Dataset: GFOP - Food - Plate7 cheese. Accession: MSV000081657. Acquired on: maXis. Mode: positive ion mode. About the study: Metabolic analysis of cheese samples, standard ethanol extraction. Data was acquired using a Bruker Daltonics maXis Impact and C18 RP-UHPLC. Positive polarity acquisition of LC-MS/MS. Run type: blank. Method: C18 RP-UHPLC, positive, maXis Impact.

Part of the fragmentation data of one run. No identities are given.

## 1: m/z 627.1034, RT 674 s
371.2287 <9>
389.2523 <11>
438.2773 <8>
438.7846 <11>
447.2871 <11>
542.0048 <14>
563.3708 <12>
623.0318 <7>
624.0319 <100>
624.3748 <25>
625.0291 <8>
625.2980 <10>
625.3895 <12>

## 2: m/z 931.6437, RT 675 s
99.0803 <4>
157.1230 <3>
244.1647 <3>
475.2827 <3>
621.4154 <3>
707.4415 <3>
708.4540 <3>
823.5388 <4>
824.5212 <3>
881.5837 <3>
928.1310 <3>
931.6328 <100>

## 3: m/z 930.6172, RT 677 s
87.0429 <4>
200.1224 <2>
417.2487 <4>
475.2830 <4>
476.2943 <2>
533.3312 <2>
591.3752 <3>
649.4169 <4>
707.4565 <3>
708.4539 <2>
765.4941 <3>
928.1072 <2>
928.6351 <3>
930.6179 <100>

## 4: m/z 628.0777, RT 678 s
380.2430 <9>
447.2943 <8>
612.7518 <10>
613.0744 <9>
625.0359 <10>
625.3068 <7>
625.4054 <10>
628.0728 <100>

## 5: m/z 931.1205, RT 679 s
87.0449 <2>
157.1216 <2>
200.1230 <3>
359.1980 <2>
417.2434 <3>
475.2893 <4>
533.3215 <2>
649.4099 <2>
707.4518 <4>
708.4623 <2>
765.5028 <3>
928.1431 <3>
928.6328 <3>
931.1193 <100>

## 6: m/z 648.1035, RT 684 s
176.0662 <4>
380.2466 <4>
389.2470 <4>
409.2644 <4>
438.3012 <4>
447.2937 <4>
561.3507 <3>
563.3784 <3>
621.4099 <3>
648.1063 <100>

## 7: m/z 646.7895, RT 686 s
99.0806 <44>
117.0903 <63>
417.2450 <49>
438.2990 <48>
447.2951 <100>
452.2820 <41>
467.3090 <52>
505.3240 <55>
525.3476 <72>
632.4208 <42>
632.7626 <48>

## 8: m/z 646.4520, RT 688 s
117.0907 <41>
157.1027 <95>
313.2007 <44>
351.2238 <57>
380.2451 <70>
389.2491 <53>
394.2393 <42>
409.2610 <43>
438.2839 <47>
438.8015 <43>
447.2991 <43>
563.3867 <52>
621.4185 <46>
632.4203 <100>

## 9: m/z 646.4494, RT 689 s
186.1245 <56>
389.2500 <57>
394.2457 <66>
409.2580 <62>
417.2444 <54>
438.2871 <75>
447.2910 <53>
467.3014 <62>
467.8161 <50>
533.3447 <51>
621.4291 <47>
632.0878 <100>
644.4332 <45>

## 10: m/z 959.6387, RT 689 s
175.1367 <4>
200.1222 <5>
417.2487 <2>
475.2843 <4>
505.3281 <2>
591.3651 <3>
765.5057 <4>
881.6000 <2>
957.1515 <3>
957.6481 <3>
959.6329 <100>

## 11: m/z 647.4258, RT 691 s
394.2470 <4>
409.2674 <4>
438.7870 <5>
467.3026 <6>
505.3385 <4>
563.3777 <4>
621.4145 <4>
632.0914 <6>
632.4262 <6>
632.7596 <6>
647.4218 <100>

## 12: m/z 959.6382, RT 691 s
117.0883 <4>
591.3674 <3>
649.4124 <4>
707.4430 <3>
881.5836 <3>
957.6631 <5>
959.6391 <100>

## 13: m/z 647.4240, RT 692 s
135.0046 <6>
409.2686 <8>
467.3033 <6>
632.0812 <7>
632.7503 <6>
647.4239 <100>

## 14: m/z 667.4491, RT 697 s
135.0028 <8>
176.0686 <4>
311.2978 <4>
417.2416 <4>
649.4091 <4>
651.7737 <4>
667.4464 <100>

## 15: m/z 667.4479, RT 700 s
87.0426 <2>
135.0046 <1>
313.1986 <3>
409.2708 <2>
438.2916 <1>
447.2957 <2>
467.3015 <2>
481.3009 <2>
496.3250 <2>
533.3329 <2>
651.4297 <3>
651.7720 <2>
652.1056 <3>
667.4485 <100>

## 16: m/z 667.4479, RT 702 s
135.0071 <2>
389.2548 <2>
423.2609 <2>
447.2869 <2>
467.3086 <2>
467.8063 <3>
496.3340 <2>
533.3336 <2>
621.4176 <2>
651.4362 <4>
651.7610 <4>
652.0978 <3>
652.4354 <2>
667.4498 <100>

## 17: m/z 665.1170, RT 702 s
247.8314 <28>
380.2452 <32>
417.2484 <24>
429.2834 <23>
438.2861 <51>
467.3093 <32>
475.2921 <31>
505.3410 <34>
510.3293 <37>
591.3857 <23>
651.4380 <100>
651.7690 <47>
662.8754 <26>
663.4589 <28>

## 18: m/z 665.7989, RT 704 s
87.0436 <46>
136.0652 <39>
342.2183 <36>
417.2403 <40>
438.2861 <47>
447.2960 <62>
481.3029 <39>
481.8196 <35>
525.3601 <50>
533.3205 <47>
621.4191 <38>
651.4352 <53>
651.7684 <100>
652.1131 <65>

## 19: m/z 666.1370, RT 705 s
135.0064 <60>
342.2202 <49>
380.2497 <57>
389.2513 <68>
409.2712 <78>
438.2889 <48>
447.2889 <100>
467.3082 <51>
496.3372 <77>
505.3353 <62>
563.3760 <77>
651.4327 <73>
651.7674 <61>
652.0964 <57>

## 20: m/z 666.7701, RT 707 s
186.1223 <10>
380.7428 <9>
439.1992 <13>
447.2861 <11>
495.2702 <12>
496.2709 <16>
496.3268 <13>
551.3278 <16>
552.3283 <8>
607.3943 <11>
651.4351 <10>
651.7713 <8>
652.0981 <9>
666.7689 <100>

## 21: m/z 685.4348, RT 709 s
685.2271 <1>
685.4351 <100>

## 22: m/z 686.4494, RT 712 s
135.0027 <9>
186.1278 <3>
197.1057 <3>
222.9796 <3>
423.2585 <3>
510.3213 <3>
667.7867 <3>
670.7857 <6>
683.4386 <5>
684.4329 <4>
686.4479 <100>

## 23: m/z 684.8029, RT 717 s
176.0642 <38>
389.2468 <36>
417.2430 <44>
438.2826 <32>
452.2785 <40>
559.5215 <100>
649.4082 <29>
670.7963 <57>
671.1172 <62>
671.4421 <37>

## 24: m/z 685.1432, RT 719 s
135.0025 <61>
162.0489 <48>
176.0678 <80>
356.2191 <54>
394.2516 <52>
452.2964 <55>
496.3236 <48>
510.8312 <61>
559.5107 <70>
671.1160 <100>
683.4223 <83>

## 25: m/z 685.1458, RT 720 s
135.0013 <100>
410.2732 <47>
438.2762 <62>
438.7986 <49>
467.3080 <71>
670.7828 <84>
671.7817 <66>
683.4612 <48>

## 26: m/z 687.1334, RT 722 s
135.0011 <2>
162.0490 <2>
175.1367 <2>
176.0628 <3>
380.2451 <3>
438.2885 <3>
467.3074 <3>
467.8026 <2>
505.3359 <2>
563.3752 <2>
621.4163 <2>
684.4457 <2>
685.4357 <10>
687.1329 <100>

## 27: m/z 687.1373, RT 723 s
132.9896 <1>
135.0022 <2>
162.0506 <2>
176.0615 <2>
389.2537 <2>
409.2724 <3>
438.2911 <3>
467.3105 <2>
621.4196 <1>
679.4583 <2>
685.4399 <8>
687.1352 <100>

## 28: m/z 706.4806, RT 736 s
135.0038 <10>
158.9654 <4>
176.0675 <5>
706.4831 <100>

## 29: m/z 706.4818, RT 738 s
117.0935 <4>
176.0642 <2>
409.2693 <3>
690.1287 <4>
706.4818 <100>

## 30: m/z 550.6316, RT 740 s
176.0417 <6>
176.0645 <12>
550.6277 <100>

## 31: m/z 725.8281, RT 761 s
135.0018 <14>
409.2661 <4>
438.2913 <4>
685.4425 <9>
704.4748 <4>
725.8302 <100>
